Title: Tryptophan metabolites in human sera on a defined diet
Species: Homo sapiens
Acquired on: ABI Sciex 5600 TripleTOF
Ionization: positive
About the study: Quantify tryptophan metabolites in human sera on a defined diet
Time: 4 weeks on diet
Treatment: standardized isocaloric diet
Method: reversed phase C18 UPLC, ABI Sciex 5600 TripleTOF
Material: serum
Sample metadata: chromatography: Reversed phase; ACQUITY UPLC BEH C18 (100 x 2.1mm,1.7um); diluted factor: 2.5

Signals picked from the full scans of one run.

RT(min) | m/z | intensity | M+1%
0.58 | 125.996 | 6.7e1 | -
0.58 | 212.111 | 5.3e1 | -
0.62 | 53.021 | 7.4e2 | -
0.62 | 82.019 | 7.2e2 | -
0.62 | 84.966 | 5.3e2 | -
0.62 | 111.019 | 4.3e2 | -
0.62 | 67.025 | 3.1e2 | -
0.62 | 182.981 | 1.0e2 | -
0.62 | 223.087 | 8.0e1 | -
0.62 | 219.923 | 5.8e1 | -
0.62 | 56.015 | 3.8e1 | -
0.69 | 275.921 | 3.1e2 | -
0.69 | 225.937 | 1.5e2 | -
0.69 | 115.096 | 1.1e2 | -
0.69 | 281.082 | 1.1e2 | -
0.69 | 140.081 | 1.0e2 | -
0.69 | 235.124 | 5.4e1 | -
0.73 | 288.953 | 6.4e2 | -
0.73 | 197.121 | 6.3e2 | 11
0.73 | 116.080 | 5.5e2 | -
0.73 | 110.080 | 5.4e2 | -
0.73 | 476.962 | 5.1e2 | -
0.73 | 178.076 | 4.9e2 | -
0.73 | 84.087 | 4.1e2 | -
0.73 | 169.111 | 3.7e2 | -
0.73 | 340.971 | 3.5e2 | -
0.73 | 424.946 | 3.3e2 | -
0.73 | 179.108 | 2.8e2 | -
0.73 | 287.102 | 2.5e2 | -
0.73 | 214.079 | 2.3e2 | -
0.73 | 259.092 | 2.1e2 | -
0.73 | 203.170 | 1.7e2 | -
0.73 | 70.069 | 1.6e2 | -
0.73 | 356.949 | 1.6e2 | -
0.73 | 207.072 | 1.3e2 | -
0.73 | 239.115 | 1.3e2 | -
0.73 | 172.076 | 6.3e1 | -
0.73 | 172.113 | 6.0e1 | -
0.73 | 256.989 | 6.0e1 | -
0.73 | 205.177 | 5.5e1 | -
0.73 | 166.101 | 5.0e1 | -
0.77 | 408.966 | 8.2e2 | -
0.77 | 313.071 | 7.4e2 | 11
0.77 | 355.098 | 7.3e2 | -
0.77 | 463.081 | 6.2e2 | -
0.77 | 336.054 | 6.1e2 | -
0.77 | 335.163 | 4.9e2 | 28
0.77 | 413.314 | 4.4e2 | -
0.77 | 226.263 | 3.4e2 | -
0.77 | 492.941 | 2.2e2 | -
0.77 | 268.057 | 1.3e2 | -
0.77 | 180.088 | 1.1e2 | -
0.77 | 329.047 | 1.0e2 | -
0.77 | 301.174 | 7.7e1 | -
0.77 | 396.085 | 7.6e1 | -
0.77 | 304.929 | 6.9e1 | -
0.77 | 364.121 | 2.9e1 | -
0.81 | 343.065 | 2.0e2 | -
0.81 | 233.123 | 1.1e2 | -
0.81 | 393.344 | 1.1e2 | -
0.81 | 371.072 | 9.7e1 | -
0.81 | 216.038 | 8.9e1 | -
0.81 | 90.702 | 8.3e1 | -
0.81 | 209.102 | 7.6e1 | -
0.81 | 182.097 | 5.8e1 | -
0.81 | 193.137 | 5.5e1 | -
0.81 | 309.236 | 5.3e1 | -
0.81 | 304.294 | 4.8e1 | -
0.85 | 122.936 | 2.2e2 | -
0.85 | 158.483 | 1.8e2 | -
0.85 | 421.321 | 1.3e2 | -
0.85 | 152.038 | 4.4e1 | -
0.85 | 177.141 | 3.4e1 | -
0.88 | 380.943 | 4.8e2 | -
0.88 | 449.064 | 3.8e2 | 24
0.88 | 491.091 | 3.8e2 | -
0.88 | 472.045 | 3.1e2 | -
0.88 | 395.085 | 2.8e2 | -
0.88 | 235.082 | 2.6e2 | -
0.88 | 423.094 | 2.4e2 | -
0.88 | 404.050 | 2.4e2 | -
0.88 | 381.067 | 2.3e2 | -
0.88 | 464.085 | 1.4e2 | -
0.88 | 393.128 | 1.2e2 | -
0.88 | 326.925 | 1.1e2 | -
0.92 | 337.054 | 7.8e1 | -
0.96 | 168.080 | 1.8e2 | -
0.96 | 177.104 | 1.6e2 | -
0.96 | 252.110 | 6.8e1 | -
1.00 | 241.057 | 8.0e2 | -
1.00 | 146.095 | 6.1e2 | -
1.00 | 159.092 | 5.7e2 | -
1.04 | 145.062 | 5.2e2 | -
1.04 | 85.034 | 5.0e2 | -
1.04 | 231.123 | 3.0e2 | -
1.04 | 298.092 | 2.8e2 | -
1.04 | 204.107 | 2.8e2 | -
1.04 | 53.016 | 2.8e2 | -
1.04 | 215.161 | 2.1e2 | -
1.04 | 166.070 | 8.6e1 | -
1.08 | 69.038 | 3.1e2 | -
1.08 | 120.076 | 2.5e2 | -
1.11 | 96.969 | 4.6e2 | -
1.11 | 158.976 | 3.8e2 | -
1.11 | 181.071 | 2.9e2 | -
1.11 | 112.965 | 2.1e2 | -
1.11 | 136.074 | 1.9e2 | -
1.11 | 117.945 | 1.5e2 | -
1.11 | 111.053 | 1.4e2 | -
1.11 | 89.947 | 1.2e2 | -
1.11 | 157.065 | 1.0e2 | -
1.15 | 230.182 | 6.0e2 | -
1.15 | 56.053 | 3.5e2 | -
1.15 | 102.063 | 3.2e2 | -
1.15 | 216.146 | 1.5e2 | -
1.15 | 172.150 | 8.6e1 | -
1.19 | 62.021 | 2.5e2 | -
1.19 | 220.137 | 1.6e2 | -
1.19 | 310.147 | 1.3e2 | -
1.23 | 91.062 | 6.4e2 | -
1.23 | 95.056 | 4.6e2 | -
1.23 | 113.044 | 4.0e2 | -
1.23 | 268.134 | 2.7e2 | -
1.23 | 160.151 | 2.0e2 | -
1.23 | 159.129 | 1.6e2 | -
1.23 | 93.078 | 6.0e1 | -
1.23 | 97.072 | 4.1e1 | -
1.27 | 291.102 | 5.2e2 | -
1.27 | 96.052 | 1.4e2 | -
1.27 | 134.119 | 1.0e2 | -
1.27 | 235.010 | 9.4e1 | -
1.27 | 85.837 | 7.9e1 | -
1.31 | 149.037 | 3.7e2 | -
1.31 | 132.077 | 2.8e2 | -
1.31 | 144.080 | 1.9e2 | -
1.31 | 128.044 | 1.4e2 | -
1.31 | 135.940 | 9.3e1 | -
1.31 | 168.118 | 6.9e1 | -
1.34 | 84.050 | 6.7e2 | -
1.34 | 113.070 | 7.0e1 | -
1.34 | 258.992 | 6.9e1 | -
1.34 | 170.096 | 4.8e1 | -
1.34 | 100.047 | 4.5e1 | -
1.34 | 138.103 | 3.6e1 | -
1.34 | 57.037 | 3.4e1 | -
1.38 | 256.995 | 1.5e2 | -
1.38 | 176.083 | 1.1e2 | -
1.38 | 279.121 | 7.9e1 | -
1.38 | 148.109 | 4.7e1 | -
1.38 | 107.914 | 4.3e1 | -
1.42 | 100.083 | 2.0e2 | -
1.42 | 154.099 | 2.0e2 | -
1.46 | 146.130 | 2.9e1 | -
1.50 | 69.038 | 4.5e1 | -
1.54 | 199.190 | 1.1e2 | -
1.54 | 153.070 | 9.7e1 | -
1.54 | 197.141 | 7.7e1 | -
1.54 | 169.210 | 7.5e1 | -
1.54 | 179.123 | 7.3e1 | -
1.54 | 109.073 | 7.3e1 | -
1.54 | 226.285 | 6.4e1 | -
1.54 | 77.043 | 5.6e1 | -
1.54 | 69.021 | 3.3e1 | -
1.57 | 84.050 | 6.8e2 | -
1.57 | 181.070 | 1.6e2 | -
1.57 | 150.946 | 9.2e1 | -
1.57 | 141.108 | 8.1e1 | -
1.57 | 107.917 | 7.9e1 | -
1.57 | 93.045 | 7.5e1 | -
1.57 | 170.135 | 6.2e1 | -
1.57 | 158.168 | 5.7e1 | -
1.57 | 81.039 | 4.8e1 | -
1.57 | 73.033 | 2.9e1 | -
1.57 | 83.066 | 2.2e1 | -
1.61 | 215.038 | 3.3e2 | -
1.61 | 129.029 | 1.5e2 | -
1.61 | 111.017 | 1.4e2 | -
1.61 | 101.032 | 1.0e2 | -
1.61 | 185.111 | 8.8e1 | -
1.61 | 157.029 | 8.7e1 | -
1.61 | 167.097 | 7.9e1 | -
1.61 | 148.056 | 4.8e1 | -
1.61 | 116.116 | 4.3e1 | -
1.65 | 294.187 | 8.3e2 | 15
1.65 | 276.174 | 7.2e2 | 17
1.65 | 137.058 | 4.8e2 | -
1.65 | 55.012 | 1.8e2 | -
1.65 | 136.052 | 1.7e2 | -
1.65 | 87.050 | 1.1e2 | -
1.65 | 281.081 | 7.9e1 | -
1.65 | 230.164 | 5.4e1 | -
1.65 | 202.127 | 4.9e1 | -
1.65 | 71.054 | 2.8e1 | -
1.65 | 60.084 | 2.7e1 | -
1.69 | 189.145 | 1.2e2 | -
1.69 | 114.065 | 9.0e1 | -
1.73 | 88.083 | 3.7e1 | -
1.73 | 55.937 | 3.1e1 | -
1.77 | 90.062 | 1.1e2 | -
1.77 | 181.114 | 9.5e1 | -
